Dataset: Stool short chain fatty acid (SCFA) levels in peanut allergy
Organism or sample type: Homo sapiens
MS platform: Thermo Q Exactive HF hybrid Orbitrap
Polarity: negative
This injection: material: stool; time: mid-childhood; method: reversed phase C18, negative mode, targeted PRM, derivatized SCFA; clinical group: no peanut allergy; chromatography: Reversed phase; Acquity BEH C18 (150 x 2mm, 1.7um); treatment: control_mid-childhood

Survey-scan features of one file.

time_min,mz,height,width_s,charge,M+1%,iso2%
4.33,197.043,8.0e3,25,-,-,-
4.33,218.970,7.5e3,4,-,-,-
4.33,297.828,7.3e3,3,-,-,-
4.33,208.953,7.2e3,2,-,-,-
4.33,363.889,9.4e3,10,-,-,-
4.33,278.971,9.4e3,5,-,-,-
4.33,300.932,7.1e3,6,-,-,-
4.33,171.940,6.6e3,7,-,-,-
4.33,230.887,6.0e3,2,-,-,-
4.34,437.849,2.3e4,42,-,-,-
4.34,360.975,9.8e3,18,-,-,-
4.34,185.006,9.2e3,30,-,-,-
4.34,442.895,9.1e3,11,-,-,-
4.34,163.039,6.9e3,5,-,-,-
4.34,231.854,6.7e3,3,-,-,-
4.34,228.964,6.6e3,4,-,-,-
4.34,166.014,1.4e4,4,-,-,-
4.34,489.872,9.5e3,51,-,-,-
4.34,244.888,8.4e3,3,-,-,-
4.34,242.875,7.4e3,13,-,-,-
4.34,208.973,7.2e3,3,-,-,-
4.34,153.932,6.9e3,5,-,-,-
4.34,200.880,6.6e3,5,-,-,-
4.34,433.837,6.5e3,3,-,-,-
4.34,231.871,7.3e3,10,-,-,-
4.34,184.918,6.7e3,1,-,-,-
4.34,400.910,6.6e3,2,-,-,-
4.34,344.979,6.3e3,1,-,-,-
4.35,319.889,6.7e3,3,-,-,-
4.35,207.919,1.5e4,53,-,-,-
4.35,423.843,8.9e3,4,-,-,-
4.35,237.888,6.9e3,2,-,-,-
4.36,182.921,1.9e4,2,-,-,-
4.36,172.982,1.3e4,33,-,-,-
4.36,189.053,9.3e3,14,-,-,-
4.36,303.932,9.1e3,32,-,-,-
4.36,155.045,7.8e3,8,-,-,-
4.36,365.903,7.7e3,3,-,-,-
4.36,182.945,7.0e3,4,-,-,-
4.36,222.962,6.5e3,2,-,-,-
4.36,183.913,8.7e3,4,-,-,-
4.37,235.990,2.2e4,16,-,-,-
4.37,345.865,1.0e4,24,-,-,-
4.37,199.058,9.9e3,29,-,-,-
4.37,353.857,9.4e3,5,-,-,-
4.37,218.963,5.4e3,2,-,-,-
4.37,198.921,6.8e3,3,-,-,-
4.37,155.071,6.7e3,4,-,-,-
4.37,222.919,6.1e3,1,-,-,-
4.38,277.937,6.7e3,6,-,-,-
4.38,201.906,6.6e3,2,-,-,-
4.38,301.878,5.9e3,2,-,-,-
4.38,354.958,1.4e4,31,-,-,-
4.38,226.900,9.9e3,6,-,-,-
4.38,401.883,6.5e3,2,-,-,-
4.38,297.828,6.0e3,2,-,-,-
4.38,244.154,5.6e3,1,-,-,-
4.38,369.844,5.4e3,2,-,-,-
4.39,154.918,2.9e4,84,-,-,-
4.39,199.899,2.8e4,3,-,-,-
4.39,292.987,2.4e4,40,-,-,-
4.39,166.014,1.0e4,3,-,-,-
4.39,169.086,6.1e3,3,-,-,-
4.39,344.980,5.3e3,1,-,-,-
4.39,174.914,2.4e4,10,-,-,-
4.39,267.909,9.5e3,10,-,-,-
4.39,244.888,6.6e3,2,-,-,-
4.39,265.928,6.2e3,3,-,-,-
4.39,496.232,2.5e4,7,-,-,-
4.39,207.877,1.1e4,10,-,-,-
4.39,434.874,6.0e3,3,-,-,-
4.40,235.861,2.1e4,10,-,-,-
4.40,174.998,8.9e3,1,-,-,-
4.40,159.859,7.1e3,5,-,-,-
4.40,285.171,6.7e3,2,-,-,-
4.40,327.860,6.5e3,4,-,-,-
4.40,387.876,6.1e3,2,-,-,-
4.40,437.910,6.1e3,3,-,-,-
4.40,233.043,5.8e3,6,-,-,-
4.41,276.922,1.0e4,10,-,-,-
4.41,289.891,8.5e3,8,-,-,-
4.41,351.917,7.1e3,6,-,-,-
4.41,363.876,7.0e3,5,-,-,-
4.41,214.107,6.6e3,2,-,-,-
4.41,162.982,6.0e3,5,-,-,-
4.41,385.939,5.9e3,4,-,-,-
4.41,208.953,5.4e3,3,-,-,-
4.42,350.147,2.6e4,4,-,-,-
4.42,341.090,1.0e4,10,-,-,-
4.42,430.862,9.7e3,25,-,-,-
4.42,180.812,8.6e3,4,-,-,-
4.42,300.932,7.0e3,2,-,-,-
4.42,365.850,5.9e3,3,-,-,-
4.42,240.871,5.5e3,3,-,-,-
4.42,259.919,5.3e3,3,-,-,-
4.42,391.889,5.3e3,2,-,-,-
4.42,154.898,1.3e4,53,-,-,-
4.42,160.841,1.1e4,32,-,-,-
4.42,166.014,1.1e4,2,-,-,-
4.42,167.836,1.0e4,16,-,-,-
